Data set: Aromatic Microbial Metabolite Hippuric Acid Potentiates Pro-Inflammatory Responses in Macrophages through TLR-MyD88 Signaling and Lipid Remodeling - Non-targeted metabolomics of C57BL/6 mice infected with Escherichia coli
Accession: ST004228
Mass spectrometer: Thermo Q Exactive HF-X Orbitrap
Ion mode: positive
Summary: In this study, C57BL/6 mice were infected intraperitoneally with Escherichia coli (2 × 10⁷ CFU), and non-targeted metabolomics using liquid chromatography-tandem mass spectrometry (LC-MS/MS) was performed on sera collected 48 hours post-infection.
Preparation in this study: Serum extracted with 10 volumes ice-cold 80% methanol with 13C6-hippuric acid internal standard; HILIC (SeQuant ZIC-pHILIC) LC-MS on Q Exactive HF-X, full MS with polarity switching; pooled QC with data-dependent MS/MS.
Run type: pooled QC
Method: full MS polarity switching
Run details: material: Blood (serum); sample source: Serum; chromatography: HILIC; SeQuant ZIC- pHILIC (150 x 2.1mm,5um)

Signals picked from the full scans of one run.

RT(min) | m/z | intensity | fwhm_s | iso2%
16.14 | 623.830 | 7.1e5 | 11 | -
16.14 | 506.875 | 5.2e5 | 10 | -
16.14 | 398.886 | 4.8e5 | 15 | -
16.14 | 168.952 | 4.1e5 | 9 | -
16.14 | 420.868 | 4.0e5 | 16 | -
16.14 | 519.826 | 3.0e5 | 10 | -
16.14 | 495.884 | 2.8e5 | 13 | -
16.15 | 104.009 | 8.6e5 | 20 | -
16.15 | 234.913 | 8.1e5 | 4 | -
16.15 | 519.839 | 7.3e5 | 13 | -
16.15 | 261.962 | 5.3e5 | 37 | -
16.15 | 239.089 | 4.3e5 | 23 | -
16.15 | 234.909 | 4.1e5 | 18 | -
16.15 | 454.846 | 3.8e5 | 22 | -
16.15 | 213.940 | 3.5e5 | 16 | -
16.15 | 603.821 | 2.7e5 | 16 | -
16.17 | 128.951 | 4.2e6 | 11 | -
16.17 | 128.957 | 2.5e6 | 10 | -
16.17 | 326.874 | 2.1e6 | 21 | -
16.17 | 128.958 | 2.0e6 | 10 | -
16.17 | 168.943 | 8.4e5 | 18 | -
16.17 | 320.905 | 4.1e5 | 17 | -
16.17 | 129.381 | 4.1e5 | 17 | -
16.17 | 340.871 | 3.8e5 | 9 | -
16.17 | 234.928 | 3.3e5 | 16 | -
16.17 | 301.142 | 3.3e5 | 20 | -
16.17 | 360.924 | 3.2e5 | 17 | -
16.19 | 128.945 | 6.1e5 | 11 | -
16.19 | 538.829 | 3.5e5 | 21 | -
16.19 | 572.808 | 3.3e5 | 12 | -
16.19 | 465.887 | 2.6e5 | 17 | -
16.21 | 78.956 | 2.7e6 | 4 | -
16.21 | 128.950 | 1.7e6 | 9 | -
16.21 | 64.017 | 4.2e5 | 8 | -
16.23 | 516.847 | 3.8e5 | 17 | -
16.23 | 194.116 | 3.4e5 | 27 | -
16.25 | 396.849 | 2.0e6 | 11 | -
16.25 | 462.821 | 1.4e6 | 10 | -
16.25 | 542.858 | 6.6e5 | 9 | -
16.25 | 568.786 | 4.8e5 | 11 | -
16.25 | 440.839 | 3.6e5 | 9 | -
16.25 | 458.876 | 3.3e5 | 9 | -
16.25 | 358.855 | 3.2e5 | 9 | -
16.25 | 64.018 | 3.2e5 | 10 | -
16.27 | 356.857 | 3.3e6 | 10 | -
16.27 | 502.814 | 7.6e5 | 9 | -
16.27 | 224.913 | 7.0e5 | 9 | -
16.27 | 374.893 | 6.1e5 | 11 | -
16.27 | 268.903 | 4.7e5 | 9 | -
16.27 | 418.857 | 4.6e5 | 8 | -
16.28 | 290.885 | 6.1e6 | 10 | 7
16.28 | 312.893 | 1.2e6 | 11 | -
16.28 | 334.875 | 1.1e6 | 11 | -
16.28 | 290.911 | 9.5e5 | 11 | -
16.28 | 228.910 | 8.8e5 | 10 | -
16.28 | 396.875 | 6.3e5 | 11 | -
16.28 | 84.912 | 4.4e5 | 15 | -
16.28 | 95.061 | 2.6e5 | 72 | -
16.30 | 186.919 | 7.5e5 | 10 | -
16.30 | 302.855 | 5.4e5 | 11 | -
16.32 | 280.873 | 9.8e5 | 11 | -
16.32 | 478.795 | 4.6e5 | 9 | -
16.32 | 342.848 | 3.6e5 | 10 | -
16.32 | 228.007 | 2.8e5 | 11 | -
16.34 | 152.129 | 2.5e6 | 6 | -
16.34 | 306.859 | 1.3e6 | 10 | -
16.34 | 372.831 | 9.2e5 | 9 | -
16.34 | 412.823 | 5.9e5 | 9 | -
16.34 | 144.931 | 3.0e5 | 10 | -
16.36 | 200.894 | 2.7e6 | 9 | -
16.36 | 266.866 | 2.4e6 | 9 | -
16.36 | 122.946 | 1.5e6 | 12 | -
16.36 | 258.892 | 1.4e6 | 11 | -
16.36 | 176.876 | 1.3e6 | 3 | -
16.36 | 80.954 | 9.5e5 | 12 | -
16.36 | 328.867 | 4.0e5 | 9 | -
16.36 | 306.885 | 3.5e5 | 10 | -
16.36 | 268.864 | 3.0e5 | 9 | -
16.38 | 428.797 | 3.8e5 | 8 | -
16.38 | 494.769 | 2.9e5 | 8 | -
16.40 | 118.087 | 5.0e6 | 15 | -
16.40 | 114.092 | 4.0e6 | 19 | -
16.40 | 171.113 | 3.3e6 | 38 | -
16.40 | 236.910 | 2.5e6 | 28 | -
16.40 | 61.040 | 1.2e6 | 14 | -
16.40 | 388.805 | 5.0e5 | 8 | -
16.40 | 202.893 | 3.5e5 | 10 | -
16.40 | 318.829 | 2.9e5 | 14 | -
16.42 | 194.085 | 4.0e6 | 6 | -
16.42 | 214.928 | 3.9e6 | 7 | -
16.42 | 282.840 | 1.1e6 | 12 | -
16.42 | 322.833 | 7.0e5 | 9 | -
16.44 | 79.990 | 3.6e6 | 17 | 9
16.44 | 404.779 | 3.1e5 | 9 | -
16.44 | 284.838 | 2.6e5 | 14 | -
16.45 | 152.129 | 2.7e6 | 8 | -
16.45 | 138.920 | 1.2e6 | 12 | -
16.45 | 338.807 | 4.2e5 | 14 | -
16.47 | 176.876 | 5.9e6 | 10 | 21
16.47 | 96.928 | 1.9e6 | 14 | -
16.47 | 216.868 | 9.3e5 | 14 | -
16.47 | 298.814 | 7.4e5 | 13 | -
16.47 | 198.923 | 4.3e5 | 16 | -
16.49 | 243.981 | 8.1e5 | 15 | -
16.49 | 232.041 | 5.7e5 | 19 | -
16.49 | 277.095 | 5.4e5 | 28 | -
16.51 | 214.928 | 4.6e6 | 6 | -
16.51 | 194.085 | 4.6e6 | 5 | -
16.51 | 104.071 | 4.5e6 | 17 | -
16.51 | 354.781 | 2.8e5 | 11 | -
16.51 | 300.812 | 2.8e5 | 10 | -
16.51 | 314.788 | 2.7e5 | 10 | -
16.53 | 290.839 | 8.3e5 | 13 | -
16.53 | 350.777 | 3.0e5 | 13 | -
16.55 | 126.055 | 3.5e5 | 186 | -
16.55 | 216.926 | 3.3e5 | 20 | -
16.55 | 328.795 | 3.0e5 | 10 | -
16.57 | 252.884 | 1.9e6 | 17 | -
16.61 | 274.865 | 1.3e6 | 21 | -
16.61 | 312.821 | 6.8e5 | 15 | -
16.61 | 296.847 | 6.1e5 | 24 | -
16.61 | 334.803 | 3.9e5 | 17 | -
16.61 | 488.786 | 2.9e5 | 9 | -
16.64 | 59.061 | 1.9e6 | 33 | -
16.66 | 450.830 | 3.9e5 | 13 | -
16.66 | 428.848 | 2.8e5 | 13 | -
16.68 | 118.087 | 5.1e6 | 13 | -
16.68 | 472.812 | 3.6e5 | 11 | -
16.68 | 390.892 | 3.1e5 | 22 | -
16.72 | 194.085 | 5.7e6 | 15 | -
16.72 | 128.954 | 1.3e6 | 23 | -
16.72 | 280.873 | 6.1e5 | 13 | -
16.72 | 434.856 | 5.9e5 | 15 | -
16.72 | 456.838 | 3.8e5 | 13 | -
16.74 | 104.071 | 6.9e6 | 14 | -
16.74 | 412.874 | 7.3e5 | 18 | -
16.76 | 88.076 | 4.6e6 | 11 | -
16.76 | 61.040 | 1.6e6 | 22 | -
16.78 | 122.082 | 6.1e6 | 36 | -
16.78 | 149.024 | 5.1e6 | 32 | -
16.78 | 264.900 | 4.4e5 | 24 | -
16.82 | 217.108 | 1.8e6 | 61 | -
16.83 | 242.918 | 1.1e6 | 30 | -
16.87 | 220.936 | 3.0e6 | 47 | -
16.87 | 396.900 | 1.8e6 | 67 | -
16.87 | 418.882 | 9.2e5 | 38 | -
16.89 | 122.081 | 6.8e6 | 10 | -
16.89 | 194.085 | 6.7e6 | 14 | -
16.89 | 212.090 | 5.0e5 | 10 | -
16.89 | 440.864 | 4.5e5 | 26 | -
16.89 | 176.967 | 3.2e5 | 23 | -
16.91 | 118.087 | 5.5e6 | 9 | -
16.91 | 172.134 | 2.2e6 | 7 | -
16.93 | 149.024 | 5.3e6 | 10 | -
16.93 | 594.846 | 4.4e5 | 39 | -
16.95 | 572.864 | 7.9e5 | 56 | -
16.99 | 122.082 | 6.6e6 | 17 | -
16.99 | 172.134 | 2.0e6 | 6 | -
16.99 | 59.061 | 1.9e6 | 18 | -
17.01 | 212.090 | 4.7e5 | 23 | -
17.02 | 114.092 | 4.3e6 | 31 | -
17.10 | 239.140 | 3.6e6 | 27 | -
17.12 | 104.107 | 2.7e5 | 16 | -
17.14 | 118.087 | 5.1e6 | 8 | -
17.18 | 59.061 | 2.0e6 | 26 | -
17.20 | 212.090 | 6.4e5 | 16 | -
17.23 | 149.024 | 5.3e6 | 20 | -
17.25 | 239.140 | 4.0e6 | 23 | -
17.25 | 123.085 | 2.8e5 | 177 | -
17.25 | 302.976 | 2.8e5 | 91 | -
17.27 | 88.076 | 4.6e6 | 7 | -
17.27 | 172.134 | 2.2e6 | 18 | -
17.27 | 217.998 | 1.5e6 | 149 | -
17.31 | 152.129 | 2.9e6 | 36 | -
17.33 | 53.024 | 5.8e5 | 49 | -
17.37 | 61.040 | 1.7e6 | 42 | -
17.37 | 212.090 | 6.4e5 | 18 | -
17.39 | 172.134 | 2.0e6 | 6 | -
17.42 | 550.882 | 8.1e5 | 129 | -
17.44 | 176.967 | 3.5e5 | 19 | -
17.46 | 86.060 | 6.2e5 | 116 | -
17.50 | 374.918 | 2.6e6 | 133 | -
17.54 | 149.024 | 5.2e6 | 24 | -
17.56 | 152.129 | 2.8e6 | 17 | -
17.56 | 176.975 | 3.3e5 | 10 | -
17.57 | 172.134 | 2.1e6 | 19 | -
17.59 | 212.090 | 7.1e5 | 14 | -
17.59 | 176.967 | 3.7e5 | 23 | -
17.61 | 177.975 | 4.3e5 | 140 | -
17.73 | 118.087 | 5.6e6 | 52 | -
17.75 | 176.968 | 3.2e5 | 31 | -
17.75 | 129.091 | 2.9e5 | 179 | -
17.76 | 114.092 | 4.2e6 | 65 | -
17.78 | 61.040 | 1.6e6 | 9 | -
17.78 | 396.888 | 3.6e5 | 132 | -
17.80 | 123.041 | 1.2e6 | 85 | -
17.80 | 212.090 | 5.4e5 | 25 | -
17.80 | 157.989 | 3.4e5 | 163 | -
17.84 | 122.082 | 6.3e6 | 16 | -
17.84 | 214.091 | 3.7e6 | 80 | -
17.86 | 199.988 | 3.3e5 | 139 | -
17.90 | 88.076 | 4.8e6 | 31 | -
17.90 | 212.102 | 6.6e5 | 80 | -
17.90 | 176.976 | 3.4e5 | 55 | -
17.90 | 416.874 | 2.6e5 | 118 | -
17.92 | 171.113 | 4.9e6 | 66 | -
17.92 | 239.140 | 4.3e6 | 28 | -
17.92 | 172.134 | 1.9e6 | 10 | -
17.94 | 149.024 | 4.9e6 | 11 | -
17.95 | 152.129 | 2.9e6 | 16 | -
18.03 | 176.967 | 3.2e5 | 17 | -
18.05 | 123.041 | 1.3e6 | 15 | -
18.05 | 158.961 | 7.6e5 | 107 | -
18.07 | 212.090 | 6.2e5 | 23 | -
18.09 | 118.087 | 5.2e6 | 5 | -
18.09 | 172.134 | 1.9e6 | 8 | -
18.12 | 88.076 | 4.6e6 | 5 | -
18.16 | 122.082 | 6.0e6 | 9 | -
18.16 | 114.092 | 4.3e6 | 9 | -
18.16 | 217.108 | 1.9e6 | 83 | -
18.18 | 59.061 | 1.7e6 | 8 | -
18.18 | 215.095 | 2.8e5 | 131 | -
18.22 | 212.103 | 4.1e5 | 18 | -
18.24 | 528.900 | 1.1e6 | 106 | -
18.24 | 195.123 | 4.6e5 | 39 | -
18.24 | 115.964 | 2.9e5 | 162 | -
18.26 | 152.129 | 2.4e6 | 8 | -
18.28 | 61.040 | 1.6e6 | 5 | -
18.30 | 59.061 | 1.8e6 | 10 | -
18.30 | 212.090 | 8.2e5 | 34 | -
18.30 | 176.967 | 4.4e5 | 26 | -
18.31 | 239.140 | 4.6e6 | 26 | -
18.33 | 118.087 | 5.4e6 | 13 | -
18.33 | 144.066 | 2.9e5 | 179 | -
18.35 | 88.076 | 4.5e6 | 18 | -
18.37 | 550.870 | 4.1e5 | 94 | -
18.37 | 398.876 | 4.0e5 | 125 | -
18.39 | 176.976 | 3.1e5 | 48 | -
18.45 | 152.129 | 2.6e6 | 9 | -
18.45 | 61.040 | 1.6e6 | 9 | -
18.47 | 149.024 | 5.9e6 | 30 | -
18.47 | 114.092 | 4.3e6 | 18 | -
18.47 | 172.134 | 1.9e6 | 17 | -
18.47 | 280.994 | 1.1e6 | 142 | -
18.47 | 257.978 | 4.4e5 | 137 | -
18.52 | 61.040 | 1.6e6 | 7 | -
18.54 | 239.968 | 4.2e5 | 140 | -
18.56 | 149.024 | 5.3e6 | 6 | -
18.56 | 235.967 | 1.8e6 | 117 | -
18.62 | 114.092 | 4.1e6 | 8 | -
18.62 | 152.129 | 2.5e6 | 16 | -
18.62 | 376.894 | 7.0e5 | 90 | -
18.62 | 164.067 | 4.0e5 | 163 | -
18.62 | 369.962 | 2.9e5 | 119 | -
18.64 | 158.961 | 7.9e5 | 31 | -
18.64 | 552.858 | 4.6e5 | 76 | -
18.64 | 394.892 | 3.4e5 | 110 | -
18.66 | 122.082 | 6.1e6 | 16 | -
18.66 | 118.087 | 5.3e6 | 11 | -
18.66 | 171.113 | 5.0e6 | 8 | -
18.66 | 88.076 | 4.5e6 | 8 | -
18.66 | 61.040 | 1.5e6 | 6 | -
18.66 | 53.023 | 8.3e5 | 39 | -
18.66 | 374.906 | 3.9e5 | 105 | -
18.66 | 239.107 | 2.7e5 | 133 | -
18.66 | 393.921 | 2.6e5 | 64 | -
18.67 | 172.134 | 1.8e6 | 7 | -
18.67 | 315.942 | 2.8e5 | 134 | -
18.69 | 552.846 | 4.2e5 | 90 | -
18.69 | 254.949 | 3.2e5 | 140 | -
18.75 | 61.040 | 1.6e6 | 6 | -
18.75 | 213.095 | 4.8e5 | 135 | -
18.77 | 259.967 | 7.2e5 | 126 | -
18.79 | 118.087 | 5.5e6 | 6 | -
18.79 | 53.024 | 7.9e5 | 35 | -
18.79 | 178.976 | 5.3e5 | 142 | -
18.79 | 196.003 | 2.8e5 | 141 | -
18.79 | 210.080 | 2.8e5 | 140 | -
18.81 | 171.113 | 5.1e6 | 21 | -
18.81 | 239.140 | 5.1e6 | 54 | -
18.81 | 88.076 | 4.5e6 | 8 | -
18.81 | 224.129 | 2.2e6 | 136 | -
18.81 | 61.040 | 1.8e6 | 6 | -
18.81 | 196.081 | 3.5e5 | 157 | -
18.85 | 118.087 | 5.2e6 | 8 | -
18.86 | 114.092 | 4.2e6 | 23 | -
18.88 | 88.076 | 4.5e6 | 13 | -
18.88 | 59.061 | 2.0e6 | 42 | -
18.88 | 60.056 | 3.4e5 | 37 | -
18.92 | 198.954 | 4.6e6 | 33 | -
18.94 | 212.090 | 6.0e5 | 19 | -
18.96 | 119.040 | 8.2e5 | 76 | -
18.96 | 143.040 | 5.6e5 | 106 | -
18.98 | 135.102 | 6.7e6 | 14 | -
18.98 | 123.041 | 1.3e6 | 45 | -
18.98 | 212.091 | 4.8e5 | 7 | -
19.00 | 156.991 | 9.8e5 | 162 | -
19.04 | 149.024 | 6.1e6 | 29 | -
19.04 | 172.134 | 3.9e6 | 7 | -
19.04 | 158.987 | 3.4e5 | 162 | -
19.07 | 681.815 | 3.1e5 | 16 | -
19.11 | 122.082 | 6.3e6 | 33 | -
19.11 | 194.085 | 5.7e6 | 11 | -
19.11 | 681.906 | 3.0e5 | 15 | -
19.13 | 652.258 | 3.0e5 | 5 | -
19.15 | 276.197 | 5.9e6 | 16 | -
19.15 | 234.186 | 5.9e5 | 16 | -
19.15 | 296.259 | 5.8e5 | 14 | -
19.15 | 278.212 | 3.7e5 | 14 | -
19.15 | 652.390 | 3.1e5 | 9 | -
19.15 | 267.173 | 3.0e5 | 18 | -
19.17 | 279.160 | 5.9e6 | 16 | -
19.17 | 109.102 | 3.0e6 | 28 | -
19.17 | 228.196 | 2.3e6 | 17 | -
19.17 | 278.249 | 1.1e6 | 14 | -
19.17 | 155.107 | 1.0e6 | 33 | -
19.17 | 161.097 | 6.7e5 | 17 | -
19.17 | 294.243 | 6.0e5 | 15 | -
19.17 | 298.275 | 4.7e5 | 14 | -
19.17 | 222.149 | 4.4e5 | 14 | -
19.17 | 652.215 | 4.1e5 | 5 | -
19.17 | 166.087 | 4.1e5 | 15 | -
19.17 | 242.918 | 4.0e5 | 25 | -
19.17 | 212.165 | 4.0e5 | 16 | -
19.17 | 220.134 | 3.8e5 | 16 | -
19.17 | 200.165 | 3.1e5 | 18 | -
19.17 | 270.280 | 2.8e5 | 17 | -
19.19 | 88.076 | 5.0e6 | 16 | -
19.19 | 114.092 | 4.4e6 | 7 | -
19.19 | 652.302 | 2.9e5 | 16 | -
19.21 | 681.997 | 3.2e5 | 14 | -
19.23 | 171.113 | 4.3e6 | 16 | -
19.23 | 61.040 | 1.6e6 | 48 | -
19.23 | 127.112 | 3.4e5 | 48 | -
19.23 | 173.118 | 2.6e5 | 33 | -
19.25 | 714.378 | 2.7e5 | 20 | -
19.29 | 280.264 | 5.5e6 | 15 | -
19.29 | 91.055 | 2.3e6 | 312 | -
19.29 | 168.139 | 7.2e5 | 17 | -
19.29 | 107.050 | 5.2e5 | 28 | -
19.29 | 276.931 | 5.2e5 | 25 | -
19.29 | 298.913 | 3.4e5 | 21 | -
19.29 | 219.048 | 3.3e5 | 20 | -
19.29 | 284.295 | 3.2e5 | 16 | -
19.29 | 327.079 | 3.1e5 | 16 | -
19.30 | 419.316 | 2.8e6 | 16 | -
19.30 | 282.280 | 2.8e6 | 9 | -
19.30 | 256.264 | 1.4e6 | 14 | -
19.30 | 228.233 | 9.1e5 | 16 | -
19.30 | 263.238 | 6.9e5 | 15 | -
19.30 | 200.201 | 6.5e5 | 15 | -
19.30 | 297.291 | 3.3e5 | 8 | -
19.30 | 652.431 | 3.1e5 | 18 | -
19.30 | 383.141 | 3.0e5 | 15 | -
19.30 | 310.311 | 2.8e5 | 8 | -
19.32 | 337.260 | 7.5e5 | 20 | -
19.32 | 682.043 | 2.9e5 | 9 | -
19.34 | 532.441 | 3.6e5 | 20 | -
19.36 | 171.113 | 3.3e6 | 5 | -
19.36 | 64.016 | 7.7e5 | 136 | -
19.36 | 122.097 | 7.1e5 | 17 | -
19.38 | 135.102 | 6.5e6 | 18 | -
19.38 | 114.092 | 5.0e6 | 12 | -
19.38 | 128.954 | 1.1e6 | 105 | -
19.40 | 152.129 | 2.3e6 | 38 | -
19.44 | 104.071 | 6.1e6 | 7 | -
19.46 | 200.108 | 3.1e5 | 16 | -
19.52 | 88.076 | 5.2e6 | 21 | -
19.52 | 194.085 | 3.5e6 | 8 | -
19.53 | 114.092 | 5.1e6 | 9 | -
19.53 | 171.113 | 3.4e6 | 10 | -
19.59 | 194.085 | 3.8e6 | 16 | -
19.59 | 151.097 | 1.7e6 | 20 | -
19.59 | 147.056 | 4.8e5 | 27 | -
19.63 | 114.092 | 5.2e6 | 3 | -
19.63 | 152.129 | 2.4e6 | 15 | -
19.65 | 263.082 | 6.0e5 | 22 | -
19.67 | 239.140 | 4.0e6 | 15 | -
19.67 | 202.181 | 1.5e6 | 44 | -
19.69 | 151.097 | 2.4e6 | 6 | -
19.75 | 217.108 | 2.3e6 | 92 | -
19.77 | 239.140 | 4.2e6 | 8 | -
19.80 | 114.092 | 5.4e6 | 22 | -
19.80 | 152.129 | 2.5e6 | 12 | -
19.82 | 88.076 | 4.7e6 | 9 | -
19.82 | 85.051 | 3.2e5 | 83 | -
19.88 | 151.097 | 2.7e6 | 12 | -
19.92 | 172.134 | 2.9e6 | 14 | -
19.94 | 152.129 | 2.4e6 | 10 | -
20.02 | 104.071 | 6.9e6 | 8 | -
20.04 | 239.140 | 4.3e6 | 14 | -
20.04 | 279.160 | 2.3e6 | 22 | -
20.09 | 88.076 | 4.3e6 | 17 | -
20.09 | 151.097 | 3.6e6 | 14 | -
20.09 | 194.085 | 2.8e6 | 7 | -
20.13 | 152.129 | 2.4e6 | 19 | -
20.15 | 104.071 | 6.3e6 | 12 | -
20.15 | 114.092 | 4.9e6 | 7 | -
20.17 | 326.379 | 1.2e6 | 22 | -
20.19 | 135.102 | 6.8e6 | 22 | -
